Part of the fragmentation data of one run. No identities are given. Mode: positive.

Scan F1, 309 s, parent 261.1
(126.0,11.5) (130.1,9.0) (137.1,8.5) (139.0,7.9) (142.0,10.2) (162.9,7.5) (163.0,7.9) (163.0,7.7) (164.9,8.7) (172.1,7.9) (177.0,8.3) (178.9,10.4) (180.9,9.6) (184.0,10.9) (194.0,9.4) (199.1,8.7) (202.9,9.4) (218.9,10.7) (220.1,9.8) (238.1,8.3) (245.2,11.3) (258.3,17.9) (259.0,10.2) (259.1,14.9) (259.1,14.3) (259.3,15.1) (261.1,9.4) (261.1,100.0)

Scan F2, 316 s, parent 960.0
(135.1,6.2) (193.1,8.3) (226.9,7.8) (278.9,7.8) (305.1,7.0) (310.9,6.0) (659.9,8.4) (666.3,6.3) (702.0,6.0) (712.4,6.5) (722.8,6.2) (757.7,6.3) (773.3,8.7) (777.7,7.1) (802.4,6.2) (831.0,6.8) (835.1,7.1) (847.3,6.3) (849.7,6.0) (872.8,6.3) (873.4,6.2) (889.3,6.8) (895.8,6.0) (897.7,9.2) (903.9,5.9) (919.0,7.6) (960.0,100.0) (960.1,6.5)

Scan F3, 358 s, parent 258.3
(69.0,5.3) (111.1,5.3) (123.1,6.2) (133.1,6.0) (137.1,6.5) (146.1,4.8) (147.0,7.7) (161.0,4.7) (165.1,6.8) (180.0,5.3) (181.0,5.3) (181.6,6.1) (182.0,6.7) (189.2,5.5) (199.0,6.0) (199.9,4.9) (214.9,8.0) (232.9,5.9) (234.0,7.0) (237.0,5.4) (240.3,5.3) (242.0,6.0) (245.4,4.3) (255.1,5.6) (256.3,7.8) (258.2,5.3) (258.3,100.0) (258.3,4.6)

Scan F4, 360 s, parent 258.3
(48.4,8.1) (51.6,5.9) (98.1,5.8) (130.1,6.9) (137.1,7.2) (159.1,5.9) (161.0,8.8) (167.4,6.7) (178.9,6.7) (180.0,7.2) (189.2,7.7) (196.9,5.6) (199.5,8.3) (206.1,7.2) (206.4,6.6) (214.9,8.3) (218.9,8.6) (219.1,5.8) (220.0,5.6) (223.6,6.7) (240.2,6.6) (241.1,5.9) (245.0,9.1) (254.1,8.3) (256.3,10.3) (256.3,24.5) (258.1,5.6) (258.3,100.0)

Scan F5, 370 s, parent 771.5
(200.1,4.9) (221.1,5.0) (227.0,5.8) (301.2,4.5) (461.9,4.4) (475.4,3.7) (519.2,4.0) (519.7,4.8) (605.0,3.7) (607.7,4.2) (622.8,4.1) (634.8,3.7) (655.3,4.0) (659.6,5.2) (664.8,4.4) (679.7,4.8) (680.0,4.1) (685.4,4.6) (693.3,5.9) (704.7,3.9) (718.7,3.9) (721.8,4.4) (725.4,3.9) (757.1,3.7) (767.5,6.8) (768.6,3.1) (771.3,4.0) (771.5,100.0)

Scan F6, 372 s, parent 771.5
(220.9,12.4) (226.9,6.0) (236.1,8.0) (243.1,8.4) (301.9,6.4) (330.1,7.5) (424.9,6.9) (442.6,6.9) (526.8,6.7) (569.0,8.7) (635.9,8.2) (709.9,7.1) (723.3,10.4) (754.7,6.7) (768.5,7.1) (771.5,100.0)

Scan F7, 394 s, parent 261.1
(49.8,4.2) (130.1,5.3) (131.1,4.2) (163.0,10.4) (175.0,6.3) (182.0,7.0) (184.0,4.1) (188.0,4.8) (189.5,6.7) (192.9,4.7) (213.0,4.4) (217.2,4.1) (219.0,4.4) (222.0,5.0) (223.1,7.1) (225.1,4.7) (232.7,5.7) (241.2,4.6) (241.3,5.6) (247.1,4.5) (256.1,4.2) (259.1,7.7) (259.1,7.2) (259.2,6.1) (259.3,22.5) (261.1,100.0) (261.2,5.6) (261.3,4.2)

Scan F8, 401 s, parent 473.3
(133.1,14.2) (147.1,7.9) (149.0,5.3) (179.1,5.6) (200.9,4.9) (234.2,4.9) (242.2,7.7) (280.1,6.5) (316.2,7.0) (319.1,5.3) (336.9,6.1) (339.9,6.9) (363.2,6.2) (364.9,5.8) (373.1,6.0) (389.9,7.3) (392.2,6.0) (393.1,5.6) (399.9,5.8) (416.5,6.0) (423.8,5.4) (438.2,5.6) (443.1,5.7) (470.3,6.9) (471.2,5.8) (471.3,5.7) (473.3,5.4) (473.3,100.0)

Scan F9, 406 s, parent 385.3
(100.1,4.2) (163.2,5.0) (171.1,4.8) (173.1,4.2) (272.9,5.3) (298.9,5.4) (300.9,4.5) (305.3,4.4) (315.0,4.8) (315.2,4.6) (368.2,4.4) (376.6,5.1) (382.3,6.0) (383.2,5.7) (383.3,4.2) (385.1,4.4) (385.2,3.2) (385.2,3.7) (385.2,3.7) (385.3,100.0)

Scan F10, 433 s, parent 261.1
(51.6,4.8) (124.6,4.6) (129.6,5.2) (174.0,7.9) (175.0,5.9) (204.9,5.4) (207.1,7.0) (233.9,7.5) (241.9,5.3) (243.9,6.3) (244.9,5.8) (258.3,10.0) (259.1,5.7) (259.1,12.0) (259.2,5.7) (259.3,12.3) (261.1,100.0) (261.3,5.2)

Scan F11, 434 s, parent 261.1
(130.0,6.3) (132.1,5.4) (167.0,5.3) (176.0,7.2) (180.9,5.0) (182.1,6.3) (193.1,7.0) (197.0,6.0) (199.0,5.8) (219.0,7.7) (220.6,6.3) (227.9,7.2) (237.4,5.5) (244.2,7.6) (258.3,6.9) (259.1,10.2) (259.1,15.8) (259.2,6.9) (259.3,10.7) (261.1,100.0)

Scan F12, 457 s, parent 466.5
(176.1,7.5) (180.0,8.0) (215.3,11.0) (225.1,6.9) (232.1,8.8) (248.2,6.6) (260.9,7.3) (262.9,7.1) (278.1,6.9) (284.2,7.9) (287.1,13.2) (300.9,7.1) (315.2,6.8) (320.0,8.6) (330.9,6.6) (363.5,7.3) (388.9,6.4) (391.0,6.4) (398.6,8.0) (401.2,9.5) (406.9,9.9) (443.1,7.3) (463.3,14.6) (463.8,9.7) (464.3,9.1) (465.0,9.0) (466.4,7.1) (466.5,100.0)

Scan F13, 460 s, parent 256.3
(101.2,5.2) (105.1,4.5) (117.1,6.4) (130.1,4.6) (140.6,5.8) (145.1,4.9) (155.1,5.9) (157.0,5.0) (157.1,6.6) (158.9,4.5) (159.0,4.6) (167.1,4.5) (175.1,5.5) (183.1,4.5) (183.5,4.5) (189.2,7.6) (190.2,5.0) (190.2,4.9) (191.1,4.4) (198.9,5.9) (199.8,6.0) (207.2,5.6) (209.2,5.3) (214.2,4.8) (216.9,5.5) (253.9,4.7) (254.3,4.8) (256.3,100.0)

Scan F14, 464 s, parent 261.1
(129.0,4.7) (142.0,5.1) (149.6,4.6) (151.1,4.5) (191.1,4.2) (198.0,3.7) (201.9,4.7) (213.1,3.7) (214.9,4.4) (219.1,3.8) (222.1,4.1) (229.5,4.7) (258.3,4.6) (259.1,4.4) (259.2,3.7) (259.2,5.3) (259.2,4.9) (259.3,11.5) (261.1,3.8) (261.1,100.0)

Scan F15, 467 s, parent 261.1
(67.7,6.6) (100.9,8.0) (140.1,8.0) (142.9,7.7) (153.0,7.0) (159.1,5.9) (159.6,9.0) (180.2,6.4) (185.0,5.6) (202.2,7.0) (203.0,7.4) (223.2,5.6) (223.2,7.7) (240.1,7.4) (243.0,7.9) (243.9,6.2) (254.2,5.8) (257.1,5.9) (258.1,6.2) (258.3,19.4) (259.1,8.0) (259.1,10.4) (259.1,5.8) (259.3,10.7) (261.1,6.9) (261.1,100.0) (261.3,7.2)

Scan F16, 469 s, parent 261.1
(189.0,4.4) (194.9,5.5) (201.9,4.9) (204.0,4.5) (210.2,6.8) (219.1,4.6) (220.9,5.1) (244.1,4.4) (248.1,4.4) (258.3,5.0) (259.1,5.6) (259.1,4.9) (259.2,5.3) (259.3,8.8) (261.1,100.0) (261.2,5.5) (261.3,4.9)

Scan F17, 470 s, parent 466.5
(207.9,6.0) (219.1,5.8) (242.3,5.3) (243.9,5.3) (265.9,5.4) (306.9,6.0) (321.2,5.4) (328.9,5.6) (353.3,6.9) (353.8,5.8) (373.2,6.0) (379.6,6.5) (381.3,5.1) (382.2,5.3) (386.3,5.6) (396.0,5.0) (400.1,5.6) (427.3,5.1) (449.8,6.2) (460.2,6.0) (463.3,8.1) (463.3,12.1) (463.8,13.0) (464.2,5.1) (464.3,13.2) (466.2,5.1) (466.5,100.0) (466.6,5.0)

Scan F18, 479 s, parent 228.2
(95.1,3.7) (109.1,3.5) (115.0,3.5) (117.0,5.5) (123.1,4.0) (125.1,4.4) (127.0,3.6) (141.1,5.6) (144.0,4.6) (144.0,3.8) (145.9,10.9) (162.0,4.0) (163.9,4.3) (164.0,4.7) (164.9,3.7) (169.1,4.3) (174.4,4.1) (176.1,4.6) (187.0,14.4) (187.0,3.5) (195.1,4.0) (198.1,3.8) (201.0,3.7) (205.0,4.7) (205.0,4.7) (209.6,5.5) (210.2,4.4) (228.2,100.0)

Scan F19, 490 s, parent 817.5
(108.0,10.3) (159.0,9.8) (162.0,9.2) (213.0,9.2) (216.9,12.6) (227.0,11.9) (227.9,10.3) (242.9,11.4) (243.9,9.2) (248.1,9.6) (257.9,9.4) (314.3,9.2) (354.3,11.0) (430.9,9.8) (435.3,11.4) (554.2,10.3) (591.5,33.6) (592.5,14.4) (593.5,11.9) (709.9,10.8) (711.2,10.1) (728.9,11.7) (742.8,9.2) (755.4,9.2) (768.0,9.2) (768.7,11.4) (815.5,37.5) (817.5,100.0)

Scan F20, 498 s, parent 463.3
(133.0,64.7) (219.1,58.8) (278.9,64.7) (335.2,57.4) (353.3,54.4) (373.2,67.6) (463.2,64.7) (463.3,85.3) (463.3,100.0)

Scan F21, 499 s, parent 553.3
(130.0,9.3) (216.9,9.5) (231.0,8.3) (288.9,10.9) (414.9,7.5) (418.2,8.5) (418.9,9.5) (431.9,7.3) (484.4,10.1) (494.1,7.5) (496.2,7.1) (509.8,9.9) (522.7,7.1) (528.5,10.5) (533.5,10.3) (542.4,9.1) (545.9,5.7) (551.4,24.1) (553.3,100.0)

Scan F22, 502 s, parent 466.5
(135.1,3.3) (195.9,3.4) (201.0,3.5) (210.1,3.7) (241.0,3.2) (253.4,3.3) (270.0,3.5) (272.1,3.5) (283.2,3.1) (288.9,3.4) (289.0,3.9) (298.0,3.5) (315.2,3.5) (351.7,3.5) (354.9,4.1) (360.8,3.5) (400.9,3.4) (401.2,4.3) (404.0,3.2) (430.3,3.6) (430.9,3.5) (450.5,3.2) (462.2,3.4) (463.3,5.8) (463.8,3.7) (464.3,5.2) (464.5,3.2) (466.5,100.0)

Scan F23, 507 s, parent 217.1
(61.1,9.0) (157.1,7.8) (159.0,7.4) (160.1,9.0) (166.6,9.8) (194.7,6.4) (196.9,7.3) (209.0,10.1) (215.1,9.8) (215.5,6.2) (216.8,8.2) (216.9,6.2) (217.1,100.0) (217.1,6.2) (217.2,5.1)

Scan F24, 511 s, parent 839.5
(220.9,7.0) (227.0,25.2) (265.9,8.9) (271.0,7.3) (288.9,8.5) (320.6,7.0) (350.9,6.8) (379.3,9.5) (437.2,6.8) (466.5,10.2) (498.9,7.7) (531.9,7.5) (557.5,8.5) (567.1,8.0) (569.8,10.4) (583.3,21.7) (584.3,7.5) (585.2,7.2) (585.3,11.0) (617.5,8.0) (638.8,7.2) (659.6,8.0) (750.7,8.5) (752.8,7.5) (836.5,7.0) (837.6,18.4) (839.5,100.0) (839.6,7.7)

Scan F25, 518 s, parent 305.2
(63.7,8.3) (96.5,5.6) (158.5,6.6) (174.1,6.0) (184.9,5.8) (201.1,5.9) (211.9,5.5) (216.9,5.8) (227.0,6.3) (229.1,5.9) (236.1,6.6) (238.9,6.9) (244.3,5.2) (244.6,6.6) (247.2,7.7) (257.1,6.0) (261.2,5.2) (265.1,6.3) (302.2,7.1) (303.1,5.5) (303.2,5.3) (303.2,5.5) (305.2,100.0) (305.3,9.3)

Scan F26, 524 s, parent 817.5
(238.0,8.0) (239.2,7.4) (263.1,8.5) (271.0,6.2) (314.3,6.5) (335.2,7.2) (341.1,7.2) (353.3,12.2) (354.3,6.9) (355.3,8.0) (373.2,6.6) (374.2,5.9) (386.2,7.2) (523.3,6.9) (551.5,6.3) (579.3,6.9) (591.5,42.7) (592.5,16.2) (678.4,6.8) (690.4,6.6) (747.2,6.3) (767.3,6.3) (787.0,8.3) (790.5,6.9) (801.7,7.2) (803.0,6.3) (815.5,17.9) (817.5,100.0)

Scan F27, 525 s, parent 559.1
(111.1,5.9) (177.1,6.7) (207.1,5.1) (222.9,5.1) (265.9,6.3) (288.9,10.9) (308.2,8.5) (345.1,5.7) (346.2,7.7) (377.2,5.5) (420.7,5.5) (425.1,5.6) (430.9,5.3) (430.9,9.7) (476.9,5.3) (492.1,7.5) (503.2,5.7) (519.0,5.3) (525.3,6.0) (546.6,6.1) (547.4,6.4) (556.3,8.4) (556.5,6.9) (557.1,5.1) (557.4,9.6) (559.1,100.0) (559.3,5.9) (559.4,14.5)

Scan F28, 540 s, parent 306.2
(132.7,21.7) (163.6,24.0) (194.9,25.2) (212.1,27.5) (238.9,28.7) (260.2,32.2) (304.1,41.0) (304.2,28.1) (306.0,21.7) (306.2,100.0) (306.4,25.7)

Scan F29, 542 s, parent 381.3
(109.1,22.9) (127.1,7.2) (133.1,7.2) (159.0,6.4) (174.9,7.2) (219.8,8.1) (224.9,5.7) (227.0,6.7) (237.2,7.0) (239.2,10.0) (243.9,6.4) (265.2,6.4) (275.2,5.5) (280.1,6.1) (294.7,8.5) (301.1,5.8) (303.8,7.2) (309.8,6.7) (322.2,8.1) (325.4,5.8) (367.5,8.3) (378.8,6.3) (379.2,5.7) (379.3,10.3) (380.9,7.0) (381.2,5.8) (381.2,13.0) (381.3,100.0)

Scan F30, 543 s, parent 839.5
(159.0,5.2) (183.0,5.4) (227.0,18.0) (278.2,5.4) (309.9,4.2) (361.9,4.4) (362.9,10.5) (378.2,5.3) (425.2,4.9) (430.9,11.5) (441.3,8.0) (566.9,5.4) (583.3,16.8) (584.3,12.4) (584.3,4.1) (617.5,5.2) (631.8,5.3) (634.9,6.0) (637.8,4.2) (659.0,4.8) (702.9,5.1) (702.9,4.7) (703.9,4.1) (704.9,4.9) (724.9,4.9) (830.5,4.8) (837.6,10.5) (839.5,100.0)

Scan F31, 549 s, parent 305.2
(62.7,5.1) (92.7,4.1) (157.0,4.5) (167.7,5.6) (174.1,4.4) (185.1,5.0) (216.1,4.5) (220.0,4.4) (248.9,5.1) (249.2,5.1) (252.6,4.9) (258.7,6.1) (269.2,4.4) (281.7,5.6) (282.9,5.1) (302.9,4.3) (303.1,11.2) (303.1,9.0) (305.2,100.0) (305.2,6.3) (305.3,5.2)

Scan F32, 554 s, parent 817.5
(226.9,14.6) (231.0,4.7) (266.0,9.1) (313.3,9.9) (353.3,6.7) (354.3,4.9) (362.9,7.8) (414.9,4.7) (482.3,4.9) (521.4,6.2) (539.3,8.1) (546.9,5.0) (551.5,4.9) (562.3,4.9) (579.3,5.6) (591.5,27.6) (592.5,10.5) (593.5,8.4) (633.5,8.0) (705.3,6.8) (752.5,5.5) (780.2,5.6) (805.4,5.5) (813.7,5.2) (815.5,13.8) (815.5,22.4) (815.8,5.6) (817.5,100.0)

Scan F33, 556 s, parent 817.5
(56.4,5.0) (71.8,5.4) (133.0,6.3) (159.0,8.2) (313.3,9.4) (339.3,6.3) (341.1,6.4) (353.3,11.9) (354.2,4.8) (355.3,5.7) (359.3,5.0) (362.9,8.1) (377.3,4.5) (444.8,4.6) (455.3,6.9) (539.3,4.8) (556.8,4.6) (591.5,23.6) (592.5,16.4) (594.5,4.7) (633.5,5.9) (644.5,5.1) (796.8,4.7) (815.1,4.6) (815.5,18.1) (815.7,4.6) (817.5,100.0) (817.6,9.5)

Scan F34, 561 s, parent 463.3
(214.3,26.8) (227.0,25.5) (262.9,19.8) (270.1,29.9) (285.1,24.2) (338.8,37.6) (346.6,23.6) (355.6,24.2) (377.2,23.6) (379.2,22.9) (385.2,26.1) (401.7,29.9) (402.9,22.3) (415.2,35.0) (458.4,25.5) (461.3,23.6) (463.0,33.8) (463.2,19.1) (463.3,100.0)

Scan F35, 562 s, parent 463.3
(149.1,48.3) (214.3,59.8) (226.9,47.1) (227.0,59.8) (241.1,42.5) (241.3,44.8) (242.3,50.6) (248.1,66.7) (257.1,55.2) (275.2,41.4) (302.2,58.6) (327.9,55.2) (337.2,40.2) (349.0,56.3) (359.1,50.6) (375.1,43.7) (393.2,52.9) (401.1,51.7) (424.2,42.5) (461.3,46.0) (463.2,63.2) (463.3,100.0)

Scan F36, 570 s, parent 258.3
(130.0,32.4) (161.0,27.3) (169.7,32.4) (183.2,32.4) (189.0,41.7) (190.9,30.9) (198.4,27.3) (201.9,43.9) (205.1,30.9) (207.7,34.5) (208.0,34.5) (256.3,23.0) (256.3,33.1) (258.1,49.0) (258.2,28.8) (258.3,100.0)

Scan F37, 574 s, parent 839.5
(118.3,3.8) (226.9,14.9) (228.0,4.0) (284.0,4.0) (301.2,6.0) (311.2,3.9) (363.1,3.9) (430.9,7.0) (431.9,4.6) (442.9,4.4) (447.9,3.7) (481.3,3.6) (498.9,4.7) (514.3,3.6) (566.9,4.9) (583.3,21.0) (584.3,8.5) (585.3,9.4) (634.9,8.5) (702.9,11.2) (739.6,5.1) (772.5,6.0) (776.8,3.4) (803.5,4.5) (837.5,3.9) (837.6,8.7) (837.6,6.5) (839.5,100.0)

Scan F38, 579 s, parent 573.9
(122.1,62.4) (221.1,59.1) (227.0,70.9) (276.2,49.5) (305.9,40.9) (336.9,43.0) (367.0,43.0) (371.2,40.9) (373.2,53.8) (388.9,38.7) (419.2,45.2) (437.1,47.3) (466.8,49.5) (553.5,48.4) (565.4,88.2) (566.0,41.9) (570.3,28.0) (570.4,44.1) (571.3,100.0) (571.4,53.8) (571.9,38.7) (573.9,100.0) (574.3,50.5)

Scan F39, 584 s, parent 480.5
(151.1,7.3) (152.0,6.0) (176.0,6.0) (209.1,8.2) (228.3,6.3) (268.2,5.6) (284.3,8.0) (307.2,5.7) (313.0,8.0) (332.2,6.2) (410.3,6.5) (441.3,7.9) (452.5,6.5) (453.1,6.0) (480.5,100.0)

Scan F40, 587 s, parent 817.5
(204.1,4.6) (210.9,4.5) (226.9,10.9) (249.0,4.3) (313.3,6.1) (314.3,4.9) (353.3,11.0) (362.9,8.5) (395.3,4.3) (430.9,8.2) (445.3,4.4) (446.9,4.3) (461.4,4.9) (521.5,4.0) (537.8,4.2) (540.3,4.3) (580.3,6.0) (591.5,26.9) (592.5,13.2) (646.8,5.4) (671.3,4.0) (677.9,4.3) (705.3,4.7) (712.4,4.6) (746.4,4.5) (815.1,7.6) (815.5,28.1) (817.5,100.0)

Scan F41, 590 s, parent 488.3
(79.2,7.5) (166.1,7.2) (184.9,6.3) (210.1,6.9) (210.6,8.7) (216.9,7.7) (218.9,7.3) (232.6,8.0) (240.1,8.1) (254.6,7.7) (288.9,10.6) (336.9,6.4) (351.2,11.8) (351.7,6.9) (352.9,6.7) (354.8,7.8) (357.8,6.4) (377.8,6.7) (404.4,8.4) (413.3,6.3) (482.8,6.7) (485.3,10.9) (485.8,13.2) (486.3,12.4) (486.3,7.2) (486.8,7.5) (488.3,100.0) (488.6,8.1)

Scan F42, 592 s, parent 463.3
(153.2,30.7) (170.8,27.1) (177.0,32.2) (226.9,24.3) (242.3,27.1) (261.1,40.7) (263.3,27.1) (307.9,29.3) (329.2,33.6) (359.3,37.1) (393.2,26.4) (397.2,30.0) (400.9,27.1) (425.3,25.0) (439.4,25.0) (441.3,27.1) (443.8,37.9) (446.2,39.3) (447.4,35.0) (452.2,25.0) (455.3,42.1) (461.1,35.0) (461.8,26.4) (463.2,30.7) (463.3,100.0) (463.5,27.9)

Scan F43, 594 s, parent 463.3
(134.7,23.7) (159.0,23.1) (173.0,22.0) (184.9,26.0) (185.9,24.3) (228.1,26.6) (232.1,26.6) (242.3,45.7) (329.2,36.4) (329.3,28.9) (385.2,23.1) (393.2,26.6) (393.3,27.2) (460.8,27.7) (461.1,21.4) (461.2,26.6) (461.4,30.1) (463.2,20.8) (463.3,100.0)

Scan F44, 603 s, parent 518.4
(144.1,18.4) (153.0,12.5) (227.0,12.8) (249.1,25.0) (250.1,13.2) (265.2,19.4) (270.3,16.0) (305.1,40.6) (337.8,13.5) (361.2,43.4) (362.2,15.3) (417.3,37.2) (418.3,9.7) (426.1,13.5) (451.4,15.3) (452.4,8.7) (473.3,100.0) (474.3,49.3) (475.3,17.7) (483.3,14.2) (485.3,16.7) (503.3,12.2) (515.4,8.3) (516.3,13.5) (518.3,12.5) (518.4,14.2) (518.6,12.2)

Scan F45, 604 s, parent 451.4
(151.0,8.7) (159.0,6.6) (252.9,8.5) (336.8,9.2) (381.3,6.4) (413.3,4.9) (448.3,9.1) (448.7,10.0) (449.1,7.0) (451.2,13.0) (451.4,100.0)

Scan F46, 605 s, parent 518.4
(166.4,34.4) (227.0,28.5) (227.3,45.0) (243.1,27.1) (247.9,25.8) (270.3,24.5) (305.1,29.8) (313.1,30.5) (361.2,16.6) (362.2,32.4) (405.8,27.8) (415.2,23.8) (417.2,19.9) (424.7,25.8) (451.4,100.0) (452.4,43.0) (453.2,26.5) (473.3,26.5) (474.3,27.8) (503.4,28.5) (515.3,30.5) (515.8,24.5) (516.4,33.8) (516.5,29.2) (518.4,27.1) (518.6,40.4)

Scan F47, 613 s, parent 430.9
(47.3,5.0) (159.0,19.8) (167.0,5.6) (178.1,6.2) (222.2,4.9) (227.0,100.0) (229.0,4.5) (252.9,6.2) (293.2,5.6) (294.9,4.5) (311.3,6.9) (313.3,4.5) (314.3,4.6) (320.9,4.6) (346.9,5.2) (362.9,7.3) (365.1,5.1) (410.6,5.2) (415.3,13.0) (427.8,4.7) (428.2,4.8) (428.3,7.9) (429.2,7.9) (429.3,4.6) (429.3,12.7) (429.4,6.9) (431.2,4.6) (431.3,11.2)

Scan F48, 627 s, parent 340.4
(63.9,7.8) (80.2,6.1) (88.1,8.1) (204.9,5.9) (219.6,8.6) (300.8,7.6) (338.2,6.6) (338.4,8.1) (340.2,20.8) (340.4,100.0) (340.5,7.1)

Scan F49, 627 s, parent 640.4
(171.1,43.1) (201.0,37.3) (226.1,46.1) (255.2,46.1) (277.3,36.3) (284.3,38.2) (301.1,37.3) (302.1,38.2) (392.2,43.1) (432.9,37.3) (440.1,38.2) (490.1,39.2) (520.2,40.2) (531.4,46.1) (569.3,57.8) (570.3,40.2) (582.4,47.1) (605.3,37.3) (620.5,44.1) (637.4,38.2) (637.5,57.8) (638.2,45.1) (638.4,38.2) (638.5,39.2) (638.5,55.9) (640.4,100.0) (640.6,39.2) (640.6,43.1)

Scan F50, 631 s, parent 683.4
(68.9,9.3) (120.1,6.5) (125.0,8.1) (159.0,6.3) (227.0,21.1) (242.3,9.0) (252.9,9.8) (263.1,6.3) (266.0,8.4) (318.8,6.5) (331.0,7.6) (355.2,6.2) (441.3,6.3) (447.9,7.2) (515.4,8.6) (550.4,6.2) (567.3,6.3) (568.7,6.9) (613.6,7.6) (614.3,7.9) (635.3,7.2) (637.4,6.7) (679.5,6.0) (681.6,11.4) (681.7,7.2) (683.4,100.0) (683.5,11.4) (683.8,6.7)

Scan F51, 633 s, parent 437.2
(90.1,10.4) (184.9,10.1) (203.1,10.4) (210.1,10.4) (229.0,11.1) (252.9,7.1) (305.0,9.2) (320.9,20.0) (321.9,10.6) (323.1,9.9) (353.1,9.6) (371.2,8.5) (380.9,10.6) (400.0,12.0) (406.2,10.6) (434.3,11.5) (434.3,14.6) (435.2,6.4) (435.3,8.5) (437.2,100.0)

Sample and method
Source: Cyanobacteria
MS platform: maXis
Preparation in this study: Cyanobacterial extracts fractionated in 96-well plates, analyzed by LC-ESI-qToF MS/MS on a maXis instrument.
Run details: method: LC-ESI-qToF MS/MS, maXis
Data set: Cyanobacteria
Accession: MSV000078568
